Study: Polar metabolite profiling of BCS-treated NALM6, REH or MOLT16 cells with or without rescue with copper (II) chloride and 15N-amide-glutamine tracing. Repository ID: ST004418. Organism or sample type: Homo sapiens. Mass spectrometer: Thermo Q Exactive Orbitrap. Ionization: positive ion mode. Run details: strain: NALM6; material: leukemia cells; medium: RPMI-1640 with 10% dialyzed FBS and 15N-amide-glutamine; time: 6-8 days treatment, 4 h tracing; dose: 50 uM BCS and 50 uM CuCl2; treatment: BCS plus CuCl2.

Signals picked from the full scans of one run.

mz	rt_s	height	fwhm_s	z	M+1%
386.071	792	8.5e4	15	-	-
599.065	792	6.5e4	15	-	-
345.043	794	4.4e5	15	1	15
548.958	794	3.9e5	20	1	34
407.018	794	1.2e5	18	-	-
243.157	794	1.1e5	20	-	-
171.029	794	6.8e4	15	-	-
327.033	794	6.6e4	17	-	-
988.514	794	6.4e4	62	-	-
421.107	794	5.7e4	14	-	-
988.819	794	5.4e4	34	-	-
380.081	795	6.0e5	17	1	15
401.010	795	3.9e5	17	1	16
589.984	795	2.5e5	20	1	27
566.966	795	1.8e5	20	1	23
570.938	795	1.3e5	17	1	28
155.048	795	1.2e5	31	-	-
317.049	795	9.3e4	15	-	-
563.975	795	8.4e4	20	-	-
545.984	795	6.8e4	17	-	-
564.933	795	5.8e4	17	-	-
358.075	795	5.6e4	14	-	-
607.996	795	5.2e4	21	-	-
153.018	795	5.1e4	15	-	-
545.965	797	2.1e5	20	1	40
586.993	797	1.2e5	17	1	34
548.974	797	1.2e5	21	-	-
565.984	797	1.2e5	18	-	-
377.117	797	1.1e5	14	-	-
988.704	797	7.9e4	26	-	-
399.099	798	7.5e4	14	-	-
513.120	798	6.6e4	15	-	-
161.129	800	2.7e5	24	-	-
373.036	800	7.3e4	20	-	-
988.762	800	6.2e4	15	-	-
988.585	800	5.0e4	26	-	-
368.080	801	7.7e4	20	-	-
933.777	801	6.0e4	12	-	-
518.075	801	5.4e4	20	-	-
144.102	803	1.3e5	26	-	-
